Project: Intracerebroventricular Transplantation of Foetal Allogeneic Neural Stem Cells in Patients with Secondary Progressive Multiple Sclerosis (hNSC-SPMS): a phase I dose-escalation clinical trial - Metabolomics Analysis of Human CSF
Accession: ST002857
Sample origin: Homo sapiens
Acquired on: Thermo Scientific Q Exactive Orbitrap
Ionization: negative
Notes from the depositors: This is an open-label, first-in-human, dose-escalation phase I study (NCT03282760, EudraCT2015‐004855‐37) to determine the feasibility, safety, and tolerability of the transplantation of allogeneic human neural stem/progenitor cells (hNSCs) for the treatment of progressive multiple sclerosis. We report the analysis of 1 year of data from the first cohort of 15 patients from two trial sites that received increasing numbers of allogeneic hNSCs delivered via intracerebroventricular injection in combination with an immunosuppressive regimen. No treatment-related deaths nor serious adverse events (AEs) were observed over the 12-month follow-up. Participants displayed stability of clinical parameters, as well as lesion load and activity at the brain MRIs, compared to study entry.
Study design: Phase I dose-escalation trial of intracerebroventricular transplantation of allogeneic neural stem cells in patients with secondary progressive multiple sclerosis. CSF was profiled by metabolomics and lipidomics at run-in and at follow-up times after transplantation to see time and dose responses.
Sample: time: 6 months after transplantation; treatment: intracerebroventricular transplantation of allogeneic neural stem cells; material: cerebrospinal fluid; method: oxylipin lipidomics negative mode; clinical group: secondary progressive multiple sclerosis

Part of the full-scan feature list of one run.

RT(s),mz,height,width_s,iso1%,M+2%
209,500.090,4.0e4,17,-,-
209,145.930,3.5e4,11,-,-
209,197.118,2.2e4,29,-,-
209,255.122,2.1e4,3,-,-
210,187.133,1.3e5,7,17,-
210,357.924,2.2e4,15,-,-
210,130.982,2.7e4,21,-,-
210,501.088,2.4e4,15,-,-
210,373.045,2.2e5,3,-,-
210,180.973,8.0e4,14,-,-
210,270.207,7.6e4,2,-,-
210,147.957,2.3e4,4,-,-
210,288.937,2.2e4,2,-,-
210,253.955,2.1e4,12,-,-
211,235.926,4.6e4,12,-,-
211,187.941,2.6e4,14,-,-
211,149.936,6.4e4,20,-,-
211,159.893,6.3e4,25,-,-
211,584.139,3.3e4,24,-,-
211,156.894,6.7e4,24,-,-
211,443.281,5.7e4,2,-,-
211,445.297,4.9e4,2,-,-
211,139.050,2.4e4,23,-,-
211,261.914,2.2e4,3,-,-
212,190.928,2.6e4,13,-,-
212,109.039,1.3e5,6,-,-
213,227.129,4.4e4,19,-,-
213,245.947,2.9e4,14,-,-
213,209.118,2.8e4,5,-,-
213,239.903,2.4e4,12,-,-
213,135.055,2.1e4,32,-,-
213,289.937,1.4e5,21,-,-
213,255.160,4.8e4,3,-,-
213,161.893,4.1e4,24,-,-
213,161.961,2.5e4,15,-,-
213,625.360,2.5e4,2,-,-
213,137.035,2.4e4,21,-,-
213,375.025,9.8e4,3,27,18
213,329.197,2.3e4,3,-,-
213,148.979,2.2e4,21,-,-
214,108.044,4.1e4,17,-,-
214,152.978,3.4e4,12,-,-
214,141.055,2.6e4,19,-,-
214,170.081,2.2e4,7,-,-
214,339.919,2.2e4,14,-,-
214,142.050,2.1e4,32,-,-
214,236.912,2.1e4,20,-,-
214,238.677,7.5e4,2,-,-
214,146.922,6.7e4,19,-,-
214,551.148,6.2e4,24,-,-
214,191.107,4.6e4,4,-,-
214,431.265,3.0e4,5,-,-
214,132.922,2.9e4,25,-,-
214,505.093,2.5e4,2,-,-
214,206.972,2.4e4,13,-,-
214,249.978,1.7e5,16,-,-
214,515.122,1.6e5,2,18,-
214,211.133,4.8e4,8,-,-
214,207.931,3.1e4,9,-,-
214,309.170,2.5e4,2,-,-
215,459.203,2.1e5,2,27,-
215,497.093,1.9e5,19,-,-
215,499.090,1.0e5,25,-,-
215,235.944,4.6e4,14,-,-
215,572.112,2.7e4,16,-,-
215,449.174,2.6e4,1,-,-
215,583.110,2.1e4,2,-,-
215,160.892,7.7e4,17,-,-
215,199.940,5.5e4,10,-,-
215,169.097,4.0e4,56,-,-
215,171.019,3.7e4,27,-,-
215,163.087,2.8e4,12,-,-
215,227.004,3.0e5,4,-,-
215,222.679,1.8e5,2,-,-
215,292.995,3.3e4,3,-,-
215,405.090,2.6e4,5,-,-
216,351.034,1.9e5,4,19,45
216,103.039,1.9e5,9,-,-
216,303.989,1.2e5,23,-,-
216,315.058,1.2e5,4,-,-
216,209.154,2.8e4,7,-,-
216,208.976,2.7e4,3,-,-
216,197.093,2.6e4,25,-,-
216,316.058,2.5e4,5,-,-
216,267.160,2.4e4,15,-,-
216,361.063,5.4e4,3,-,-
216,372.066,2.0e4,10,-,-
217,325.250,5.4e4,3,-,-
217,243.018,3.3e4,3,-,-
217,103.919,3.0e4,15,-,-
217,221.082,2.3e5,6,17,-
217,601.323,8.5e4,2,37,-
217,533.239,4.0e4,3,-,-
217,289.069,3.7e4,5,-,-
218,419.051,4.6e4,4,-,-
218,427.032,3.1e4,3,-,-
218,481.272,2.8e4,2,-,-
218,226.997,2.2e4,7,-,-
218,513.284,5.6e4,3,38,-
218,118.926,4.8e4,3,-,-
218,449.151,2.5e4,2,-,-
219,167.019,1.6e5,3,-,-
219,187.097,1.2e5,24,-,-
219,209.067,1.1e5,3,-,-
219,151.005,1.1e5,3,-,-
219,239.446,8.4e4,3,-,-
219,286.064,7.8e4,2,-,-
219,287.062,6.4e4,2,-,-
219,150.012,5.3e4,3,-,-
219,150.988,4.2e4,3,-,-
219,193.086,3.3e4,3,-,-
219,251.129,2.9e4,2,-,-
220,195.138,2.8e5,3,13,-
220,239.128,1.8e5,3,14,-
220,238.671,7.4e4,3,-,-
220,225.113,5.9e4,3,-,-
220,201.113,4.7e4,26,-,-
220,151.050,4.0e4,57,-,-
220,583.257,7.8e4,3,41,-
220,222.934,2.2e4,4,-,-
220,307.117,3.2e4,3,-,-
221,269.131,4.2e4,4,-,-
221,309.171,2.8e4,7,-,-
222,451.023,4.9e4,2,34,-
222,448.307,8.3e4,2,28,-
223,273.171,5.4e4,8,-,-
223,501.205,5.4e4,2,37,-
223,222.679,8.8e4,2,-,-
223,346.177,3.7e4,2,-,-
223,204.940,2.5e4,20,-,-
223,115.919,2.9e5,36,-,-
223,315.137,1.3e5,2,20,-
223,114.018,2.2e4,15,-,-
223,253.217,2.0e4,30,-,-
224,329.233,2.0e5,3,19,-
224,558.119,1.7e5,4,33,-
224,145.049,6.7e4,31,-,-
224,156.980,5.5e4,54,-,-
224,118.926,4.8e4,11,-,-
224,458.175,4.4e4,1,-,-
224,626.108,3.5e4,3,-,-
224,562.126,3.5e4,2,-,-
224,439.153,3.2e4,18,-,-
224,249.153,2.6e4,12,-,-
224,453.141,2.5e4,2,-,-
224,553.088,2.5e4,2,-,-
224,129.018,2.3e4,27,-,-
224,213.076,2.2e4,20,-,-
224,297.134,2.2e4,8,-,-
224,548.090,2.1e4,2,-,-
224,239.165,2.1e4,18,-,-
224,147.055,2.0e4,27,-,-
224,301.023,2.6e5,2,-,-
224,255.233,2.3e5,5,15,-
224,503.229,1.9e5,2,32,-
224,283.111,1.8e5,2,17,-
224,241.002,1.3e5,2,-,-
224,301.006,9.4e4,4,20,-
224,421.084,8.4e4,2,35,-
224,323.220,7.5e4,3,-,-
224,259.013,7.4e4,2,-,-
224,334.048,7.4e4,2,-,-
224,517.244,5.2e4,2,-,-
224,658.135,5.1e4,2,-,-
224,284.974,4.9e4,2,-,-
224,345.228,4.7e4,2,-,-
224,302.022,3.7e4,2,-,-
224,241.217,3.3e4,5,-,-
224,513.123,2.7e4,1,-,-
224,507.030,2.5e4,2,-,-
224,557.088,2.5e4,1,-,-
224,697.469,2.5e4,2,-,-
224,455.248,2.4e4,2,-,-
224,315.021,2.3e4,3,-,-
224,556.087,2.3e4,2,-,-
224,279.126,2.1e4,2,-,-
224,357.014,2.7e5,2,25,19
224,367.029,1.9e5,2,19,56
224,315.058,1.6e5,3,-,-
224,282.995,1.2e5,2,-,-
224,227.165,1.1e5,8,-,-
224,669.438,8.2e4,2,49,-
224,376.024,7.4e4,2,-,-
224,411.158,5.9e4,28,35,-
224,243.018,5.8e4,2,-,-
224,573.365,5.0e4,4,-,-
224,405.089,4.8e4,4,-,-
224,208.976,4.6e4,2,-,-
224,361.063,4.5e4,2,-,-
224,554.125,3.7e4,2,47,-
224,559.088,3.6e4,2,-,-
224,117.018,3.4e4,19,-,-
224,317.054,3.3e4,2,-,-
224,318.037,3.2e4,2,-,-
224,316.057,3.1e4,2,-,-
224,401.255,2.5e4,7,-,-
224,511.173,2.5e4,2,-,-
225,236.105,2.5e5,2,15,-
225,221.154,1.8e5,2,17,-
225,361.163,9.9e4,3,28,-
225,351.035,9.5e4,4,20,50
225,283.264,6.4e4,6,-,-
225,220.146,4.3e4,2,-,-
225,271.013,2.1e4,3,-,-
225,195.113,2.1e4,24,-,-
225,143.034,2.1e4,22,-,-
225,223.375,1.1e5,1,-,-
225,239.445,5.8e4,5,-,-
225,309.084,5.2e4,4,-,-
225,431.265,4.2e4,1,-,-
225,311.063,4.1e4,3,-,-
225,222.679,9.2e4,3,-,-
225,431.228,2.3e4,3,-,-
226,705.329,3.0e5,2,37,12
226,116.920,4.1e4,55,-,-
226,331.249,3.0e4,4,-,-
226,695.300,2.5e4,2,-,-
226,257.176,2.6e5,2,16,-
226,467.265,8.1e4,2,27,-
226,237.044,7.1e4,4,-,-
226,583.257,4.7e4,2,-,-
226,253.075,4.6e4,3,-,-
226,413.155,2.1e4,18,-,-
227,279.158,4.8e4,2,-,-
227,438.213,2.4e4,2,-,-
227,445.296,3.2e5,2,31,-
227,393.228,4.2e4,2,-,-
227,513.284,4.2e4,3,-,-
227,315.181,3.5e4,4,-,-
227,222.684,5.2e4,5,-,-
228,343.213,1.1e5,2,23,-
228,431.220,6.7e4,2,-,-
228,400.180,2.2e4,2,-,-
228,433.217,2.1e4,2,-,-
228,341.233,3.3e4,5,-,-
228,327.164,2.9e4,2,-,-
228,391.286,2.4e4,2,-,-
228,216.853,2.1e4,21,-,-
229,285.134,1.4e5,2,20,-
229,211.061,4.0e4,2,-,-
229,448.307,7.2e4,2,28,-
229,431.265,4.0e4,2,-,-
229,216.124,3.4e4,56,-,-
229,315.137,2.8e4,2,-,-
230,761.355,2.4e4,6,-,-
230,375.025,2.9e5,2,-,-
230,411.001,3.2e4,3,-,-
230,425.053,7.6e4,2,34,-
230,365.034,4.1e4,2,-,-
231,243.196,9.6e4,3,15,-
231,390.077,7.2e4,3,-,-
231,449.043,4.8e4,3,-,-
231,450.044,2.9e4,1,-,-
231,195.014,2.7e5,2,-,-
231,168.019,2.4e5,3,9,-
231,431.033,2.3e5,3,39,23
231,209.067,2.2e5,3,-,-
231,483.998,1.8e5,3,28,12
231,150.988,1.7e5,2,-,-
231,275.037,9.8e4,3,-,-
231,137.026,8.9e4,3,-,-
231,384.950,6.9e4,3,-,-
231,211.046,6.1e4,3,-,-
231,435.082,5.4e4,2,28,-
231,495.264,5.3e4,1,-,-
231,387.988,5.2e4,2,-,-
231,329.091,5.2e4,2,-,-
231,381.950,4.6e4,2,-,-
231,382.949,4.5e4,3,-,-
231,495.300,4.2e4,2,-,-
231,289.059,4.0e4,2,-,-
231,323.184,4.0e4,3,-,-
231,378.951,3.9e4,3,-,-
231,475.197,3.9e4,2,-,-
231,277.034,3.8e4,3,-,-
231,353.041,3.3e4,3,-,-
231,213.025,3.0e4,2,-,-
231,380.949,2.8e4,2,-,-
231,433.012,2.7e4,12,-,-
231,226.987,2.5e4,3,-,-
231,157.122,2.3e4,5,-,-
231,152.967,2.1e4,3,-,-
232,333.138,2.8e5,2,16,10
232,224.032,1.2e5,1,-,-
232,384.990,7.6e4,3,-,-
232,624.050,3.7e4,2,62,-
232,311.223,3.1e4,21,-,-
232,386.952,2.5e4,3,-,-
232,383.950,2.4e4,3,-,-
232,316.057,3.1e5,2,-,-
232,317.054,2.1e5,2,12,-
232,351.035,9.9e4,3,18,42
232,285.568,3.7e4,3,-,-
232,223.133,3.6e4,2,-,-
232,243.018,3.4e4,3,-,-
232,405.090,2.4e4,3,-,-
232,467.280,2.3e4,1,-,-
232,267.124,1.8e5,2,16,-
232,289.106,2.3e4,3,-,-
233,447.064,1.5e5,7,42,-
233,239.446,4.6e4,7,-,-
233,501.052,4.0e4,6,33,56
233,387.287,3.1e5,2,19,-
233,241.144,9.1e4,5,-,-
233,197.154,3.2e4,5,-,-
233,222.684,3.4e4,9,-,-
234,375.025,2.5e5,4,28,17
234,386.291,3.4e4,2,-,-
234,421.157,2.9e4,2,-,-
234,393.105,2.3e4,8,-,-
234,357.014,2.5e5,3,26,16
234,431.184,2.5e5,2,25,-
234,285.134,7.6e4,3,-,-
234,211.061,6.4e4,3,-,-
234,311.063,6.0e4,3,-,-
235,225.149,3.1e4,9,-,-
235,365.035,3.2e5,2,25,11
235,302.005,2.5e5,2,-,-
235,303.002,1.8e5,2,-,-
235,427.033,1.7e5,2,30,44
235,437.061,1.1e5,2,27,88
235,228.966,9.8e4,2,-,-
235,368.993,9.6e4,2,21,-
235,481.088,4.8e4,2,-,-
235,343.053,3.4e4,3,-,-
235,271.013,2.5e4,4,-,-
235,347.011,2.5e4,4,-,-
235,444.996,2.4e4,2,-,-
235,573.365,2.1e4,3,-,-
235,150.988,1.7e5,3,-,-
235,375.059,1.1e5,3,-,-
235,235.007,5.9e4,3,-,-
235,249.149,4.6e4,1,-,-
235,150.012,4.3e4,3,-,-
235,371.812,4.0e4,3,-,-
235,429.048,3.7e4,3,-,-
236,224.032,1.0e5,2,-,-
236,211.046,5.3e4,3,-,-
236,313.239,4.5e4,5,-,-
236,417.072,3.0e4,3,-,-
236,238.677,2.6e4,7,-,-
236,173.030,2.4e4,19,-,-
236,431.033,2.6e5,3,36,21
236,435.082,9.2e4,2,30,-
236,479.108,7.6e4,2,43,-
236,449.062,4.2e4,6,-,-
236,283.155,4.2e4,3,-,-
236,370.316,2.1e4,3,-,-
236,282.995,1.2e5,4,-,-
236,302.023,7.2e4,2,-,-
236,229.144,7.0e4,5,-,-
236,335.003,6.9e4,2,-,-
236,337.000,3.2e4,2,-,-
236,299.566,2.8e4,1,-,-
236,303.020,2.6e4,2,-,-
236,165.066,2.5e4,55,-,-
236,327.218,2.4e4,18,-,-
236,509.009,2.1e4,4,-,-
237,527.021,2.7e5,2,42,28
237,271.192,1.2e5,2,15,-
237,436.970,7.5e4,2,40,-
237,571.166,4.5e4,2,-,-
237,562.998,3.7e4,2,-,-
237,357.229,2.3e4,2,-,-
237,573.027,2.2e4,2,-,-
237,266.104,7.4e4,2,-,-
237,358.993,3.6e4,5,-,-
238,507.224,9.9e4,2,32,-
238,391.270,4.9e4,8,-,-
238,320.190,7.7e4,2,-,-
239,291.016,1.5e5,2,-,-
239,233.028,1.1e5,2,-,-
239,421.030,7.2e4,3,29,17
239,358.013,5.1e4,2,-,-
239,389.255,2.3e4,5,-,-
239,307.191,5.1e4,3,-,-
239,411.001,2.3e4,3,-,-
239,317.107,2.2e4,4,-,-
239,285.207,2.3e5,3,16,-
240,284.974,3.2e4,3,-,-
241,447.312,1.1e5,2,31,-
241,345.068,1.2e5,2,-,-
241,687.318,1.1e5,3,47,-
241,501.052,5.3e4,1,36,-
241,227.004,4.5e4,3,-,-
241,257.212,4.5e4,5,-,-
241,493.069,3.7e4,3,-,-
241,335.117,3.4e4,2,-,-
241,295.137,2.3e4,1,-,-
241,341.179,2.2e4,3,-,-
241,277.144,4.7e4,3,-,-
241,180.102,2.4e4,5,-,-
241,171.113,2.2e4,2,-,-
242,301.023,2.7e5,2,-,-
242,313.658,1.8e5,3,-,-
242,317.055,1.7e5,3,-,-
242,239.023,1.3e5,2,-,-
242,138.026,1.2e5,2,-,-
242,416.002,9.8e4,3,34,-
242,264.983,6.8e4,2,-,-
